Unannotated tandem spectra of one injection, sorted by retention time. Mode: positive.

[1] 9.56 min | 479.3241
<pre>
98.984:583
116.993:129
124.939:21
228.236:19
256.266:32
256.292:22
267.176:81
268.172:29
269.198:19
283.268:21
285.293:20
290.170:20
311.129:70
312.317:23
330.153:21
359.213:20
396.419:25
408.497:21
415.260:20
421.255:20
433.412:21
435.359:123
436.349:37
460.058:34
476.435:24
477.320:47
477.438:29
479.323:999
</pre>

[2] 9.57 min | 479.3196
<pre>
87.041:22
98.983:548
116.995:58
214.169:17
215.212:28
228.266:22
229.032:20
237.072:18
243.166:28
248.240:19
267.171:95
269.129:19
284.287:20
285.184:34
310.112:23
311.147:22
311.286:20
340.199:22
435.373:74
436.360:90
476.286:23
476.425:25
477.452:23
479.322:999
</pre>

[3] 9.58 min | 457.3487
<pre>
80.948:581
270.251:465
273.781:650
289.144:557
455.334:999
</pre>

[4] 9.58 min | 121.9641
<pre>
121.076:36
121.934:38
121.966:999
122.016:27
122.099:27
</pre>

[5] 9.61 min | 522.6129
<pre>
124.936:204
183.173:265
186.877:285
190.904:438
227.192:469
270.319:245
283.205:285
290.244:214
299.261:347
311.165:173
330.844:275
353.156:194
354.970:234
361.131:163
385.101:255
437.181:163
438.326:194
479.330:999
480.325:612
480.359:255
506.495:245
520.582:540
</pre>

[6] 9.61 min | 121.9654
<pre>
80.940:37
103.952:39
121.966:999
</pre>

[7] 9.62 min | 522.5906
<pre>
101.074:15
111.115:14
124.933:12
133.023:12
133.088:49
134.059:14
160.070:12
190.902:13
242.285:13
263.198:13
264.280:14
267.170:12
284.913:15
290.838:26
299.255:13
311.138:14
327.195:13
358.814:14
405.252:14
434.419:14
469.048:16
479.324:113
485.369:13
489.206:13
497.353:20
520.277:13
520.559:52
522.598:999
</pre>

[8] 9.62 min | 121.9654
<pre>
95.062:32
121.966:999
</pre>

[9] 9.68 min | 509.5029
<pre>
89.061:68
142.054:59
190.016:59
206.898:56
226.217:56
227.193:61
253.264:318
254.194:84
254.249:847
255.251:250
271.276:190
281.294:194
282.238:70
282.277:910
283.288:91
285.312:89
299.304:351
300.306:110
310.294:61
311.171:75
325.205:63
346.140:68
408.294:82
465.388:122
506.457:80
507.322:59
507.570:105
509.508:999
</pre>

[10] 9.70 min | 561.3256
<pre>
104.007:79
124.087:185
125.077:86
126.049:66
126.066:62
172.959:57
226.947:54
228.201:74
282.283:89
283.271:79
289.153:52
310.310:155
326.153:57
327.329:81
331.169:74
457.274:180
485.014:69
497.014:111
515.313:74
516.256:76
516.343:89
518.329:54
541.578:98
552.457:66
559.290:57
559.378:999
559.524:214
561.328:810
</pre>

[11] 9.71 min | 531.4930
<pre>
101.071:716
117.090:466
226.954:383
239.160:283
268.257:383
293.011:433
363.158:350
384.835:316
436.367:266
443.432:366
453.295:433
528.389:699
528.527:999
529.245:283
529.358:400
529.421:533
529.476:416
</pre>

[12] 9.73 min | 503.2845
<pre>
165.096:87
169.084:101
208.136:81
234.088:67
248.112:58
300.794:67
337.135:58
353.226:81
457.294:67
458.304:70
500.269:61
500.396:58
501.232:46
501.301:58
501.369:153
501.443:81
501.514:191
503.286:999
</pre>

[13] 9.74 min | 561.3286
<pre>
87.048:74
124.085:236
126.064:232
168.034:63
176.132:39
228.204:54
243.152:63
256.298:41
282.285:69
299.302:52
310.310:72
362.351:43
411.270:43
427.257:50
479.331:52
515.327:54
519.069:58
519.263:165
536.849:45
548.615:45
557.438:72
558.603:67
558.838:52
559.297:95
559.375:579
559.509:199
559.557:65
561.323:999
</pre>

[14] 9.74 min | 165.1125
<pre>
83.062:126
123.088:69
124.085:999
125.069:66
125.087:88
148.093:76
163.084:45
165.112:639
</pre>

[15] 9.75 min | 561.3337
<pre>
81.068:49
98.983:40
124.085:150
125.072:55
125.091:63
126.065:68
169.051:40
173.080:44
226.951:40
279.087:44
282.274:51
283.156:40
310.309:100
313.217:55
318.253:59
399.233:44
422.441:55
473.267:42
479.328:53
515.312:44
515.333:49
517.339:59
558.480:44
559.135:44
559.277:51
559.382:999
559.520:182
561.326:819
</pre>

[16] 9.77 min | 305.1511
<pre>
80.951:617
113.055:587
138.913:940
191.024:558
236.109:852
237.128:999
239.156:705
258.014:881
</pre>

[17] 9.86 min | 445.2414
<pre>
148.056:76
184.997:60
208.068:49
222.969:62
251.214:55
278.135:55
307.303:44
310.130:46
321.208:60
357.315:67
386.775:76
401.253:44
426.318:46
442.376:55
443.337:379
445.242:999
</pre>

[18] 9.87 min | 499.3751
<pre>
87.044:202
133.027:156
133.086:60
168.037:55
173.022:46
204.129:64
226.946:48
232.144:87
239.175:67
265.282:51
289.159:87
294.934:57
377.189:55
399.233:103
410.995:80
411.308:60
437.208:62
453.292:46
457.339:234
459.354:53
496.396:103
496.532:48
496.575:370
497.017:80
497.208:83
497.356:60
497.579:115
499.371:999
</pre>

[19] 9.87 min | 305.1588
<pre>
91.054:51
92.057:37
135.004:43
190.014:51
212.238:143
246.081:47
303.136:45
303.172:39
303.196:65
303.309:86
305.159:999
</pre>

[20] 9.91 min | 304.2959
<pre>
87.974:514
90.977:294
113.060:309
118.971:338
143.935:529
156.982:500
168.024:441
170.022:426
212.241:999
</pre>

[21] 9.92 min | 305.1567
<pre>
91.054:80
134.036:46
151.015:63
212.240:161
257.988:40
290.997:30
303.137:78
303.181:47
305.156:999
</pre>

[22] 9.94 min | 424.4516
<pre>
116.106:55
117.091:59
172.961:59
184.888:62
189.011:84
195.121:103
200.203:70
216.922:35
228.233:48
257.110:62
269.142:53
285.242:42
286.993:48
290.089:95
354.973:53
355.012:57
366.134:68
395.319:64
407.327:46
420.659:51
422.233:53
422.333:99
424.454:999
</pre>

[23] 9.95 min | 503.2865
<pre>
229.001:59
299.151:82
347.340:85
353.237:92
362.337:72
400.308:59
435.002:128
458.285:141
498.168:53
500.322:69
500.489:62
501.332:227
501.513:237
501.562:161
503.285:999
</pre>

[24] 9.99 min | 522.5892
<pre>
98.984:101
124.933:105
132.100:137
154.089:133
161.138:215
214.915:142
226.952:243
252.264:96
264.265:115
311.126:128
345.205:147
359.003:92
374.979:110
403.279:92
443.470:73
443.826:87
479.326:999
480.343:215
481.337:165
508.423:92
519.329:87
519.594:92
520.495:73
520.596:193
</pre>

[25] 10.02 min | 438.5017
<pre>
98.984:414
99.042:34
116.992:38
203.120:43
227.194:40
238.162:26
240.037:23
268.159:26
271.004:19
371.160:19
378.814:30
379.255:35
395.004:24
397.757:35
435.199:24
438.501:999
</pre>

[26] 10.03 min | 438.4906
<pre>
82.945:90
87.043:58
90.973:84
98.984:999
100.988:34
116.992:105
190.021:66
204.970:56
227.211:60
239.147:74
267.148:50
268.174:100
271.319:46
275.164:70
289.191:40
293.020:50
316.100:56
389.796:50
395.272:40
400.990:48
413.996:50
436.319:42
</pre>

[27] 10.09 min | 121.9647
<pre>
104.955:13
115.946:17
121.965:999
</pre>

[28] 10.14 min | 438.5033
<pre>
87.040:36
98.984:334
158.964:33
162.082:36
195.122:33
203.127:39
227.197:71
233.024:67
240.037:36
258.002:38
261.179:29
269.175:35
272.235:32
285.264:52
327.216:26
335.881:24
372.116:36
393.317:47
423.366:29
436.199:62
438.504:999
</pre>

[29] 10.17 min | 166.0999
<pre>
84.041:39
98.075:62
107.068:49
124.087:640
125.065:86
125.085:102
139.124:32
148.087:58
149.081:64
166.097:999
</pre>

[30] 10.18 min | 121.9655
<pre>
103.949:24
121.966:999
</pre>

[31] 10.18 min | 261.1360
<pre>
107.065:340
121.062:382
180.882:999
186.010:404
202.141:680
203.140:744
</pre>

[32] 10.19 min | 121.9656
<pre>
78.033:18
103.957:10
105.071:11
121.965:999
</pre>

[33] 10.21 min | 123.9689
<pre>
83.058:350
107.059:999
121.964:350
</pre>

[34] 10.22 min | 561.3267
<pre>
89.060:44
124.090:44
226.944:34
248.997:36
327.344:57
330.239:70
344.777:34
346.984:66
391.163:57
412.981:42
414.305:47
418.241:51
434.263:76
436.357:49
480.297:49
494.231:44
499.159:53
515.316:70
516.330:44
524.338:72
559.377:732
559.515:601
561.326:999
</pre>

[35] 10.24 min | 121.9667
<pre>
103.954:49
106.067:28
121.966:999
</pre>

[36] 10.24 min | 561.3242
<pre>
124.091:89
135.121:52
176.970:52
185.152:78
226.008:73
236.118:39
242.967:62
259.070:107
283.268:55
310.305:52
333.835:46
428.294:75
450.006:62
490.926:46
494.847:52
501.369:71
513.383:50
515.322:112
516.324:48
517.038:50
522.261:41
544.470:39
558.340:46
558.575:48
559.381:851
559.520:420
559.596:52
561.324:999
</pre>

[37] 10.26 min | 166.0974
<pre>
83.062:59
107.058:65
122.075:42
124.088:345
125.058:46
125.089:191
126.073:55
148.088:59
166.096:999
</pre>

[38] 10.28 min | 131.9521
<pre>
86.095:292
121.967:999
131.955:69
</pre>

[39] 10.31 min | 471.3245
<pre>
147.014:53
202.117:55
225.120:32
233.009:29
233.025:37
284.972:47
302.176:39
326.251:34
411.016:32
412.985:53
433.199:31
451.340:56
455.383:27
466.878:26
468.173:77
468.330:68
468.413:124
468.552:34
468.983:110
469.329:44
469.370:26
469.439:58
469.570:42
471.330:999
</pre>

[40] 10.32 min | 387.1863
<pre>
80.948:514
283.126:250
283.156:309
322.308:265
371.263:279
385.088:353
385.255:999
385.290:544
</pre>

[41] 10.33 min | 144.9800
<pre>
121.966:999
131.961:125
144.981:340
</pre>

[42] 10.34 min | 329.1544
<pre>
90.980:134
91.053:58
110.036:110
119.023:72
158.968:127
165.115:58
193.013:55
199.091:106
207.117:148
215.133:110
259.004:117
283.152:110
287.152:72
289.107:93
293.285:89
306.159:120
310.307:65
327.249:151
329.155:999
</pre>

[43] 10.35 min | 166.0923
<pre>
80.949:76
83.060:46
84.049:34
124.087:999
148.085:91
149.078:41
166.096:776
</pre>

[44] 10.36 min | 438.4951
<pre>
98.984:999
100.986:213
116.989:239
167.072:342
226.947:137
259.051:171
260.744:145
270.307:231
319.185:196
368.937:222
368.995:179
372.965:205
396.270:213
435.311:290
436.387:179
</pre>

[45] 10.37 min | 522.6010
<pre>
90.058:40
169.094:35
203.172:25
208.887:21
220.137:26
220.176:22
226.950:23
227.200:18
236.194:22
318.985:18
355.867:42
362.432:36
384.224:20
454.157:25
463.216:22
465.223:21
479.328:90
479.395:33
480.320:22
481.315:23
516.893:33
519.340:19
519.486:36
520.543:23
520.581:36
522.598:999
</pre>

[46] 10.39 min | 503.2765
<pre>
101.070:69
184.891:49
190.901:54
256.298:40
271.107:54
289.082:69
300.962:42
333.110:40
368.999:67
411.271:67
412.267:40
431.425:69
437.230:62
457.281:183
461.006:67
485.346:42
500.318:49
501.260:54
501.372:116
503.277:999
</pre>

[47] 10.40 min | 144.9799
<pre>
121.966:999
131.960:105
144.981:299
</pre>

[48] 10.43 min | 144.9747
<pre>
121.965:999
123.965:37
131.961:116
</pre>

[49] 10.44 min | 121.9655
<pre>
80.939:24
98.958:27
108.944:12
121.966:999
</pre>

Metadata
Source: Homo sapiens
Acquired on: maXis impact HD
Method: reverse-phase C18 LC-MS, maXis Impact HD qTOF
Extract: 90% ethanol-water
Material: stool (fecal swab)
Title: American Gut Phase 1 - Metabolomics
Tags: human, stool, fecal, metabolome
Accession: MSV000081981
